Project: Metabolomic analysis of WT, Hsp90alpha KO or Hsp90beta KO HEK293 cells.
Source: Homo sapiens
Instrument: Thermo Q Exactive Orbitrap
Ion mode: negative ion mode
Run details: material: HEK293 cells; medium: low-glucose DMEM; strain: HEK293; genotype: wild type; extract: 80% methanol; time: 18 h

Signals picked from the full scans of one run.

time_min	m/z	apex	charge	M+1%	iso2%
14.41	267.953	2.0e6	-	-	-
14.41	264.942	1.3e6	1	8	9
14.43	194.927	1.5e7	1	0	9
14.43	442.017	6.5e5	1	17	19
14.45	177.040	1.7e6	-	-	-
14.45	78.959	8.4e5	-	-	-
14.47	112.986	2.4e6	-	-	-
14.47	408.012	8.4e5	1	10	8
14.49	402.995	1.0e6	-	-	-
14.51	482.961	4.2e6	1	13	-
14.51	487.978	3.4e6	1	11	7
14.51	484.968	1.3e6	-	-	-
14.51	485.971	1.1e6	1	50	-
14.53	138.020	4.4e6	-	-	-
14.53	281.037	5.9e5	-	-	-
14.55	119.035	6.1e6	-	-	-
14.72	481.977	1.2e6	1	13	13
14.77	128.035	3.7e6	-	-	-
14.81	119.035	6.6e6	-	-	-
14.81	138.020	4.8e6	-	-	-
14.81	89.024	2.8e6	-	-	-
14.83	112.986	2.5e6	-	-	-
14.83	195.033	7.1e5	-	-	-
14.85	191.020	3.8e7	1	11	28
14.85	111.009	9.9e5	-	-	-
14.85	87.009	7.5e5	1	6	-
14.87	338.989	1.4e6	1	9	6
14.89	345.009	2.6e6	-	-	-
14.89	130.087	8.5e5	-	-	-
14.91	138.020	4.7e6	-	-	-
14.91	128.035	3.8e6	-	-	-
14.91	129.019	1.0e6	-	-	-
14.91	341.999	7.9e5	1	12	25
14.93	173.009	2.3e6	1	12	27
14.93	155.002	4.8e5	-	-	-
15.00	89.024	2.8e6	-	-	-
15.00	177.040	1.8e6	-	-	-
15.04	145.098	6.4e6	-	-	-
15.17	145.098	1.0e7	1	7	-
15.19	422.088	1.7e6	1	18	9
15.21	304.079	1.2e6	1	13	-
15.23	138.020	4.8e6	-	-	-
15.23	216.928	4.7e5	-	-	-
15.29	89.024	2.7e6	-	-	-
15.31	128.035	3.6e6	-	-	-
15.38	138.020	4.6e6	-	-	-
15.40	521.983	5.8e5	1	15	19
15.56	173.104	7.2e6	1	7	-
15.58	89.024	2.6e6	-	-	-
15.58	131.083	4.8e5	1	7	-
15.61	271.081	6.0e5	1	7	-
15.63	177.040	1.7e6	-	-	-
15.63	255.107	4.5e5	-	-	-
15.79	579.030	5.2e5	1	21	12
15.82	585.050	4.4e5	1	19	24
15.84	128.035	3.2e6	-	-	-
15.84	177.040	1.7e6	-	-	-
15.90	128.035	3.3e6	-	-	-
15.92	138.020	4.6e6	-	-	-
15.97	204.034	1.1e6	1	12	10
15.99	248.023	3.2e6	1	12	11
16.05	155.002	5.0e5	-	-	-
16.12	89.024	2.5e6	-	-	-
16.35	155.002	5.1e5	-	-	-
16.46	89.024	2.5e6	-	-	-
16.59	155.002	4.9e5	-	-	-
16.70	121.030	9.0e5	-	-	-
16.72	178.973	9.4e5	-	-	-
16.77	194.906	6.5e5	-	-	-
16.81	116.929	2.0e6	-	-	-
16.96	440.021	4.4e5	1	14	-
17.00	128.035	3.4e6	-	-	-
17.00	240.051	4.6e5	1	14	-
17.02	320.062	2.3e7	1	13	5
17.02	302.052	5.5e6	1	12	5
17.02	138.020	4.9e6	1	8	-
17.02	419.988	1.9e6	1	20	6
17.02	641.138	7.1e5	1	26	12
17.02	418.040	6.9e5	1	14	6
17.02	663.120	6.8e5	1	25	12
17.02	155.002	4.9e5	-	-	-
17.04	342.044	1.9e6	1	13	5
17.08	89.024	2.7e6	-	-	-
17.08	115.040	8.9e5	-	-	-
17.15	112.986	2.4e6	-	-	-
17.15	124.040	6.0e5	1	10	-
17.17	177.040	2.0e6	1	7	-
17.17	129.056	8.3e5	-	-	-
17.17	75.009	7.3e5	-	-	-
17.21	89.024	2.6e6	-	-	-
17.25	138.020	4.8e6	-	-	-
17.27	128.035	3.1e6	-	-	-
17.27	179.014	1.0e6	-	-	-
17.29	119.035	6.2e6	-	-	-
17.29	112.986	2.4e6	-	-	-
17.29	194.906	5.7e5	-	-	-
17.32	221.025	1.3e6	-	-	-
17.32	121.029	9.5e5	-	-	-
17.40	89.025	2.5e6	-	-	-
17.42	179.014	1.0e6	1	5	17
17.45	141.017	4.6e6	-	-	-
17.45	177.040	1.9e6	-	-	-
17.45	155.002	4.7e5	-	-	-
19.55	141.017	7.6e5	-	-	-
20.06	98.025	1.6e6	1	4	-
20.06	75.009	1.1e6	1	2	1
20.06	106.041	7.7e5	1	5	-
20.06	92.025	5.9e5	-	-	-
20.06	97.041	5.5e5	-	-	-
20.06	85.004	4.6e5	-	-	-
20.14	126.965	1.1e6	-	-	-
20.14	145.963	4.3e5	-	-	-
